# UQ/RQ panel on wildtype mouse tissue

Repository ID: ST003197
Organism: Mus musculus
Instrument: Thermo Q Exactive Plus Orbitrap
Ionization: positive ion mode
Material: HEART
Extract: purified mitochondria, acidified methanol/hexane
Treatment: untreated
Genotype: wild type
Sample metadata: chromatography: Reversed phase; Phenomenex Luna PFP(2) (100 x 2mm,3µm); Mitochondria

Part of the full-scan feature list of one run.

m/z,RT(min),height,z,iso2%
638.158,0.70,2.5e4,-,-
780.563,0.70,1.7e4,1,-
661.314,0.70,1.5e4,-,-
616.187,0.70,4.5e4,1,41
632.228,0.70,2.2e4,1,-
648.204,0.70,2.2e4,1,-
828.548,0.71,6.0e4,1,44
628.215,0.71,3.6e4,1,44
686.199,0.71,3.4e4,1,30
780.553,0.71,1.9e4,-,-
805.558,0.71,1.7e4,-,-
610.251,0.71,1.7e4,-,-
621.215,0.71,1.7e4,-,-
761.220,0.71,1.8e4,-,-
931.528,0.71,1.6e4,1,-
804.555,0.71,2.7e4,-,-
856.582,0.72,2.4e4,-,-
858.507,0.72,1.5e4,-,-
911.551,0.72,2.3e4,-,-
610.174,0.73,1.9e4,-,-
885.552,0.73,1.5e4,-,-
630.551,0.74,1.6e4,-,-
680.487,0.75,2.3e4,-,-
925.517,0.75,4.5e4,1,-
844.697,0.75,1.6e4,-,-
678.480,0.76,1.7e4,-,-
907.606,0.76,1.5e4,-,-
907.617,0.77,1.6e4,-,-
606.296,0.77,1.5e4,-,-
844.673,0.78,1.7e4,-,-
848.627,0.78,1.4e4,-,-
813.687,0.78,2.6e4,-,-
750.541,0.78,1.5e4,-,-
789.622,0.79,3.2e4,-,-
748.523,0.79,1.6e4,-,-
747.578,0.81,1.5e4,-,-
692.525,0.82,1.9e4,-,-
907.611,0.82,1.6e4,-,-
788.546,0.83,4.2e4,-,-
780.560,0.83,2.0e4,-,-
610.185,0.83,2.6e4,-,-
881.597,0.84,1.5e4,-,-
616.464,0.84,1.9e4,-,-
872.641,0.84,1.5e4,-,-
941.485,0.84,1.7e4,-,-
854.574,0.84,1.5e4,1,-
644.496,0.85,1.6e4,-,-
630.551,0.85,2.1e4,-,-
767.550,0.85,1.7e4,-,-
752.535,0.86,1.6e4,-,-
776.552,0.86,1.6e4,-,-
813.681,0.86,2.5e4,-,-
747.576,0.88,1.5e4,-,-
796.550,0.88,5.3e4,-,-
625.317,0.88,1.5e4,-,-
797.564,0.89,2.6e4,1,-
623.321,0.89,3.8e4,1,-
796.563,0.89,4.6e4,-,-
771.546,0.90,1.5e4,-,-
856.577,0.90,1.5e4,1,-
788.546,0.90,4.8e4,-,-
844.676,0.90,1.8e4,1,-
816.567,0.91,1.5e4,-,-
602.430,0.91,1.5e4,2,-
908.658,0.92,3.4e4,-,-
928.776,0.92,1.8e4,-,-
767.546,0.92,1.5e4,-,-
611.186,0.93,1.7e4,-,-
752.533,0.94,1.8e4,-,-
652.537,0.94,2.1e4,-,-
907.617,0.94,1.6e4,-,-
880.605,0.95,2.5e4,-,-
854.576,0.95,1.6e4,-,-
749.533,0.96,1.6e4,-,-
847.626,0.96,1.5e4,-,-
856.583,0.97,1.4e4,-,-
789.550,0.98,2.0e4,-,-
749.533,0.98,1.5e4,-,-
816.566,0.99,1.5e4,-,-
767.551,0.99,1.9e4,-,-
906.604,0.99,5.1e4,1,-
911.554,1.00,2.0e4,-,-
813.677,1.00,2.7e4,-,-
680.485,1.01,2.3e4,-,-
692.524,1.01,2.2e4,-,-
804.558,1.01,1.8e4,-,-
723.509,1.01,1.4e4,-,-
889.576,1.02,3.5e4,-,-
830.554,1.03,1.8e4,-,-
788.546,1.03,4.3e4,-,-
722.504,1.03,2.5e4,-,-
941.485,1.03,2.0e4,-,-
744.562,1.03,1.6e4,-,-
863.562,1.03,2.0e4,1,-
922.674,1.03,2.0e4,1,-
804.563,1.03,1.7e4,-,-
629.548,1.04,6.2e4,-,-
752.537,1.05,1.5e4,-,-
878.646,1.06,4.6e4,1,-
785.588,1.06,1.9e4,-,-
